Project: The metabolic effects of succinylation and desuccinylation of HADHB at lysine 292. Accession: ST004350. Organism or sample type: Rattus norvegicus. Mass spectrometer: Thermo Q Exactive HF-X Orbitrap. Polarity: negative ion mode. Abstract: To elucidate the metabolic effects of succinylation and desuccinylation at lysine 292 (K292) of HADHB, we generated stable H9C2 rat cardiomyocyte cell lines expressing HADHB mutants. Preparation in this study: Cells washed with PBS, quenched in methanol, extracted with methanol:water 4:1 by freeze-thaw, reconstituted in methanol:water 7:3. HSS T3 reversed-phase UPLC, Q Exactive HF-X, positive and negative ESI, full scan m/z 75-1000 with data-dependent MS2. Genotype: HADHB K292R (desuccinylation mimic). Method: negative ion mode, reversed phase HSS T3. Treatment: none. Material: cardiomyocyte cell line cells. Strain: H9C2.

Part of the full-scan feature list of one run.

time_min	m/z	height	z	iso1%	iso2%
7.09	649.0906	8.4e5	-	-	-
7.09	157.0131	7.3e5	-	-	-
7.09	651.0836	5.6e5	-	-	-
7.09	413.3627	4.2e5	-	-	-
7.10	156.9435	3.7e6	-	-	-
7.10	477.3415	2.5e6	-	-	-
7.10	390.2677	1.1e6	-	-	-
7.10	559.0355	9.3e5	-	-	-
7.10	435.1271	9.1e5	-	-	-
7.10	692.0992	7.8e5	1	70	-
7.10	122.9748	7.8e5	-	-	-
7.10	599.0724	7.6e5	-	-	-
7.10	561.0345	7.2e5	-	-	-
7.10	388.1542	6.6e5	-	-	-
7.10	269.2471	4.8e5	-	-	-
7.10	223.0399	4.5e5	-	-	-
7.10	234.9754	4.4e5	-	-	-
7.11	361.1867	5.1e6	1	32	-
7.11	263.1645	3.2e6	-	-	-
7.11	555.3360	1.6e6	-	-	-
7.11	465.3406	1.5e6	-	-	-
7.11	233.1032	1.5e6	-	-	-
7.11	323.1700	1.3e6	-	-	-
7.11	316.1401	9.9e5	-	-	-
7.11	360.2199	8.4e5	-	-	-
7.11	160.9428	8.4e5	-	-	-
7.11	434.0753	5.6e5	-	-	-
7.11	602.0507	4.6e5	-	-	-
7.13	307.1217	4.3e6	-	-	-
7.13	353.1623	2.7e6	-	-	-
7.13	505.0490	1.3e6	-	-	-
7.13	427.1279	9.1e5	-	-	-
7.13	433.0106	7.5e5	-	-	-
7.13	403.1545	6.4e5	-	-	-
7.13	617.0827	6.1e5	-	-	-
7.13	309.1195	5.4e5	-	-	-
7.13	406.9490	4.8e5	-	-	-
7.13	130.9915	4.6e5	-	-	-
7.14	335.2373	2.0e6	-	-	-
7.14	351.1837	1.2e6	-	-	-
7.14	335.1529	1.0e6	-	-	-
7.14	372.9872	6.1e5	-	-	-
7.14	353.3406	5.6e5	-	-	-
7.15	341.2696	1.7e6	-	-	-
7.15	382.9038	8.0e5	-	-	-
7.15	415.0337	7.6e5	-	-	-
7.15	367.3574	4.7e5	-	-	-
7.16	416.2984	3.0e6	-	-	-
7.16	417.2879	1.7e6	-	-	-
7.16	511.3016	1.6e6	-	-	-
7.16	413.0350	1.5e6	-	-	-
7.16	479.2393	1.2e6	-	-	-
7.16	384.9023	8.3e5	-	-	-
7.16	377.0791	8.1e5	-	-	-
7.16	271.1918	5.2e5	-	-	-
7.16	818.5069	4.7e5	-	-	-
7.16	492.3457	4.7e5	-	-	-
7.16	80.9638	4.2e5	-	-	-
7.18	415.2926	4.2e6	-	-	-
7.18	760.6424	3.7e6	1	57	-
7.18	425.3195	2.7e6	-	-	-
7.18	759.6416	2.3e6	-	-	-
7.18	481.2558	1.6e6	1	38	-
7.18	423.1943	1.3e6	-	-	-
7.18	450.2995	1.3e6	-	-	-
7.18	411.0384	1.1e6	-	-	-
7.18	867.5123	4.3e5	-	-	-
7.18	191.0187	4.3e5	-	-	-
7.19	319.1943	5.3e6	1	17	-
7.19	480.3106	3.4e6	-	-	-
7.19	573.0881	3.1e6	1	49	77
7.19	135.9696	2.3e6	-	-	-
7.19	417.1289	2.1e6	-	-	-
7.19	299.2027	1.9e6	-	-	-
7.19	426.3241	1.6e6	-	-	-
7.19	555.2729	1.4e6	1	39	-
7.19	418.2978	1.1e6	-	-	-
7.19	378.3086	1.0e6	-	-	-
7.19	348.2200	9.6e5	-	-	-
7.19	77.7910	8.7e5	-	-	-
7.19	421.3080	8.3e5	-	-	-
7.19	762.5035	8.0e5	-	-	-
7.19	283.1102	6.8e5	-	-	-
7.19	307.1576	6.8e5	-	-	-
7.19	446.9969	5.7e5	-	-	-
7.19	791.4794	5.6e5	-	-	-
7.19	528.2695	5.2e5	-	-	-
7.19	734.5130	5.1e5	-	-	-
7.19	101.9821	4.5e5	-	-	-
7.20	599.4954	2.9e6	-	-	-
7.20	225.1848	2.6e6	-	-	-
7.20	333.2199	1.9e6	1	25	44
7.20	576.0897	1.0e6	-	-	-
7.20	600.5068	1.0e6	-	-	-
7.20	298.0470	9.9e5	-	-	-
7.20	384.1854	9.5e5	-	-	-
7.20	848.6777	9.2e5	1	76	-
7.20	600.1127	8.9e5	-	-	-
7.20	451.0343	7.7e5	-	-	-
7.20	342.2666	7.4e5	-	-	-
